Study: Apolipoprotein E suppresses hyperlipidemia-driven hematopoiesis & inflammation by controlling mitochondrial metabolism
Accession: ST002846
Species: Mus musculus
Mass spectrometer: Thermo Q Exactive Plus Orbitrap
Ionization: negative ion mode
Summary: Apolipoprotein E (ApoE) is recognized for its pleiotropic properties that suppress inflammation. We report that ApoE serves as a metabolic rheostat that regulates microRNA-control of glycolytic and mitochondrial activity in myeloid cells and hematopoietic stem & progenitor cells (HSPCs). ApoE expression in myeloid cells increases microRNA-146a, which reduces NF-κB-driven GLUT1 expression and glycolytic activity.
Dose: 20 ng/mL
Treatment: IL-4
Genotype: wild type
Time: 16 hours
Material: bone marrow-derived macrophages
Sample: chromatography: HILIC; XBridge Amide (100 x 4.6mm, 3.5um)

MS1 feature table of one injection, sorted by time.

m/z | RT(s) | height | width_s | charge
130.9924 | 5 | 5.0e4 | 22 | -
243.8997 | 7 | 5.4e5 | 7 | -
245.8950 | 7 | 1.8e5 | 7 | -
136.8989 | 7 | 8.7e4 | 12 | -
134.7309 | 9 | 7.6e4 | 9 | -
118.8993 | 9 | 6.4e4 | 9 | -
125.9001 | 12 | 6.3e4 | 12 | -
163.9085 | 12 | 5.4e4 | 23 | -
119.0173 | 15 | 7.8e5 | 19 | -
143.0363 | 17 | 6.6e4 | 24 | -
119.9762 | 19 | 9.9e4 | 45 | -
61.0202 | 29 | 5.3e4 | 24 | -
119.0173 | 33 | 8.0e5 | 12 | -
128.0355 | 35 | 1.3e6 | 35 | -
119.0309 | 35 | 9.5e4 | 26 | -
141.0223 | 38 | 9.9e4 | 66 | -
143.0364 | 40 | 8.4e4 | 19 | -
128.0355 | 45 | 1.3e6 | 17 | -
119.0174 | 50 | 7.3e5 | 16 | -
125.9004 | 52 | 6.3e4 | 40 | -
125.8999 | 59 | 6.1e4 | 21 | -
143.0362 | 62 | 6.9e4 | 19 | -
119.0255 | 62 | 5.2e4 | 114 | -
119.0173 | 66 | 7.7e5 | 10 | -
119.0307 | 67 | 9.0e4 | 64 | -
141.0121 | 78 | 9.0e4 | 64 | -
125.9003 | 79 | 6.6e4 | 22 | -
119.0173 | 81 | 7.9e5 | 28 | -
91.0304 | 83 | 4.0e5 | 95 | -
128.0355 | 91 | 1.3e6 | 47 | -
60.0198 | 93 | 5.5e4 | 17 | -
125.9003 | 100 | 8.7e4 | 31 | -
61.0203 | 100 | 6.6e4 | 50 | -
143.0363 | 110 | 6.4e4 | 47 | -
119.0313 | 114 | 8.6e4 | 72 | -
278.0109 | 114 | 5.9e4 | 62 | -
354.9852 | 117 | 7.3e4 | 31 | -
143.0360 | 117 | 6.7e4 | 21 | -
130.9575 | 119 | 5.3e5 | 88 | -
141.0116 | 124 | 9.6e4 | 73 | -
143.0362 | 128 | 7.6e4 | 35 | -
281.0015 | 131 | 1.2e5 | 45 | -
125.9003 | 131 | 8.6e4 | 33 | -
243.0462 | 133 | 9.8e4 | 28 | -
241.0307 | 136 | 1.3e6 | 35 | -
277.0075 | 136 | 1.0e6 | 109 | 1
243.0277 | 136 | 4.0e5 | 78 | 1
319.0084 | 136 | 1.4e5 | 60 | -
327.0678 | 136 | 8.1e4 | 21 | -
140.8418 | 136 | 6.6e4 | 9 | -
321.0056 | 136 | 6.3e4 | 17 | -
356.9823 | 136 | 5.6e4 | 19 | -
215.0151 | 138 | 6.6e5 | 21 | -
190.9706 | 138 | 3.1e5 | 29 | -
217.0116 | 138 | 2.5e5 | 21 | -
192.9676 | 138 | 2.0e5 | 38 | -
141.0229 | 138 | 1.1e5 | 80 | -
259.0412 | 138 | 6.0e4 | 60 | -
194.9647 | 138 | 4.7e4 | 12 | -
141.1914 | 140 | 7.0e4 | 12 | -
181.0541 | 140 | 5.4e4 | 9 | -
271.0412 | 142 | 9.5e4 | 77 | -
277.0964 | 142 | 7.9e4 | 26 | -
273.0569 | 142 | 6.9e4 | 50 | -
299.0057 | 143 | 5.4e4 | 38 | -
154.0373 | 145 | 1.5e5 | 17 | -
141.0116 | 145 | 1.0e5 | 58 | -
398.1052 | 147 | 7.0e4 | 54 | -
250.9819 | 148 | 3.6e5 | 95 | -
173.0045 | 150 | 8.8e5 | 114 | 1
125.9003 | 150 | 9.2e4 | 34 | -
124.9995 | 150 | 6.3e4 | 140 | -
210.9319 | 152 | 4.0e5 | 160 | -
252.9789 | 154 | 1.4e5 | 95 | -
293.0289 | 154 | 5.3e4 | 29 | -
208.9349 | 155 | 1.1e6 | 150 | -
175.0015 | 155 | 2.9e5 | 133 | -
141.0223 | 155 | 1.1e5 | 112 | -
288.9093 | 155 | 9.2e4 | 148 | -
119.0309 | 155 | 9.2e4 | 54 | -
328.9595 | 155 | 5.3e4 | 71 | -
522.9419 | 159 | 5.7e4 | 9 | -
237.9528 | 159 | 5.1e4 | 110 | -
236.9531 | 161 | 3.5e5 | 116 | -
525.9414 | 161 | 1.7e5 | 9 | -
398.9376 | 162 | 2.9e5 | 10 | -
448.9341 | 162 | 9.0e4 | 9 | -
359.9964 | 162 | 8.9e4 | 12 | -
298.9434 | 164 | 5.7e5 | 10 | -
286.9122 | 164 | 2.0e5 | 148 | -
348.9404 | 164 | 1.3e5 | 10 | -
507.0535 | 166 | 2.6e5 | 12 | 1
612.9574 | 166 | 2.3e5 | 10 | -
489.2781 | 166 | 2.1e5 | 14 | 1
284.0527 | 166 | 7.5e4 | 9 | -
195.9061 | 166 | 7.1e4 | 14 | -
98.9490 | 167 | 1.1e6 | 5 | -
512.9608 | 167 | 1.0e6 | 10 | 1
284.1143 | 167 | 3.1e5 | 12 | 1
239.0672 | 167 | 1.9e5 | 9 | -
246.9055 | 167 | 1.4e5 | 10 | -
244.9085 | 167 | 1.4e5 | 8 | -
468.9714 | 167 | 1.4e5 | 8 | -
341.1801 | 167 | 1.3e5 | 8 | -
125.9005 | 167 | 1.3e5 | 12 | -
61.0204 | 167 | 6.0e4 | 27 | -
368.9775 | 169 | 1.2e6 | 8 | 1
465.3054 | 169 | 7.1e5 | 7 | 1
321.2112 | 169 | 3.5e5 | 8 | -
263.0153 | 169 | 2.0e5 | 8 | -
349.2423 | 169 | 1.2e5 | 7 | -
407.2481 | 169 | 1.2e5 | 8 | -
462.9640 | 169 | 1.1e5 | 8 | -
335.2268 | 169 | 1.1e5 | 7 | -
119.0312 | 169 | 8.4e4 | 53 | -
654.1134 | 169 | 8.4e4 | 7 | -
265.0123 | 169 | 8.2e4 | 7 | -
327.1641 | 169 | 8.2e4 | 7 | -
160.9356 | 169 | 8.0e4 | 12 | -
485.2222 | 169 | 7.9e4 | 8 | -
225.0157 | 169 | 7.2e4 | 8 | -
317.1401 | 169 | 7.2e4 | 7 | -
143.0364 | 169 | 6.0e4 | 20 | -
171.0667 | 169 | 5.8e4 | 15 | -
227.9902 | 169 | 5.3e4 | 9 | -
393.2322 | 169 | 4.8e4 | 8 | -
226.9949 | 171 | 1.0e6 | 12 | 1
307.1954 | 171 | 7.4e5 | 8 | 1
100.9461 | 171 | 5.5e5 | 8 | -
337.2061 | 171 | 5.0e5 | 8 | 1
314.1250 | 171 | 4.1e5 | 18 | -
637.3099 | 171 | 3.8e5 | 8 | 1
421.2274 | 171 | 3.1e5 | 10 | -
351.2219 | 171 | 2.3e5 | 7 | -
148.9528 | 171 | 2.0e5 | 10 | -
395.2463 | 171 | 1.5e5 | 37 | -
362.9704 | 171 | 1.4e5 | 8 | -
326.1286 | 171 | 1.4e5 | 10 | -
105.9895 | 171 | 1.2e5 | 10 | -
312.1121 | 171 | 9.2e4 | 13 | -
419.2485 | 171 | 6.6e4 | 7 | -
365.2013 | 171 | 6.5e4 | 8 | -
409.2616 | 171 | 6.5e4 | 7 | -
105.9605 | 171 | 6.4e4 | 20 | -
284.1508 | 171 | 6.2e4 | 10 | -
365.2375 | 171 | 6.2e4 | 10 | -
114.9208 | 171 | 5.5e4 | 27 | -
449.2587 | 171 | 5.2e4 | 8 | -
330.0346 | 172 | 1.1e6 | 10 | 1
279.1640 | 172 | 1.1e6 | 10 | 1
312.9734 | 172 | 9.8e5 | 10 | -
309.1747 | 172 | 7.9e5 | 15 | 1
291.0912 | 172 | 6.3e5 | 12 | 1
268.9833 | 172 | 5.8e5 | 10 | -
243.1241 | 172 | 3.3e5 | 12 | -
323.1905 | 172 | 3.0e5 | 18 | -
381.2324 | 172 | 2.2e5 | 8 | -
334.0283 | 172 | 1.6e5 | 10 | -
155.1444 | 172 | 1.5e5 | 20 | -
698.2920 | 172 | 6.9e4 | 7 | -
429.1600 | 172 | 6.1e4 | 8 | -
645.1333 | 172 | 5.4e4 | 7 | -
339.2007 | 174 | 1.3e6 | 10 | 1
256.1195 | 174 | 1.2e6 | 13 | -
869.5402 | 174 | 9.9e5 | 10 | 1
91.0222 | 174 | 4.0e5 | 13 | -
153.8689 | 174 | 3.4e5 | 15 | -
353.2010 | 174 | 3.3e5 | 16 | -
671.2706 | 174 | 2.9e5 | 10 | 1
799.0158 | 174 | 2.5e5 | 8 | -
155.8660 | 174 | 2.4e5 | 12 | -
367.2147 | 174 | 1.6e5 | 48 | -
409.3122 | 174 | 1.4e5 | 7 | -
282.9487 | 174 | 8.6e4 | 8 | -
614.3123 | 174 | 6.2e4 | 8 | -
314.0784 | 176 | 1.2e6 | 15 | -
315.0755 | 176 | 7.7e5 | 13 | 1
250.1453 | 176 | 7.7e5 | 10 | 1
841.5109 | 176 | 7.7e5 | 12 | 1
843.5260 | 176 | 7.4e5 | 12 | 1
845.5405 | 176 | 3.4e5 | 12 | 1
465.2901 | 176 | 2.1e5 | 12 | -
77.2603 | 176 | 1.7e5 | 8 | -
839.4956 | 176 | 1.1e5 | 7 | -
678.3016 | 176 | 1.0e5 | 8 | -
77.2590 | 176 | 9.4e4 | 8 | -
349.2061 | 176 | 7.7e4 | 10 | -
223.0287 | 177 | 1.3e6 | 15 | -
240.0589 | 177 | 1.3e6 | 13 | 1
821.5383 | 177 | 1.1e6 | 10 | 1
241.0569 | 177 | 9.3e5 | 13 | -
251.1327 | 177 | 6.1e5 | 13 | -
166.0407 | 177 | 5.2e5 | 15 | -
817.5082 | 177 | 4.9e5 | 12 | 1
224.0279 | 177 | 2.2e5 | 10 | -
387.0982 | 177 | 1.9e5 | 13 | -
381.1600 | 177 | 1.6e5 | 10 | -
225.0255 | 177 | 1.6e5 | 16 | -
711.3115 | 177 | 1.5e5 | 7 | -
299.0814 | 177 | 1.3e5 | 10 | -
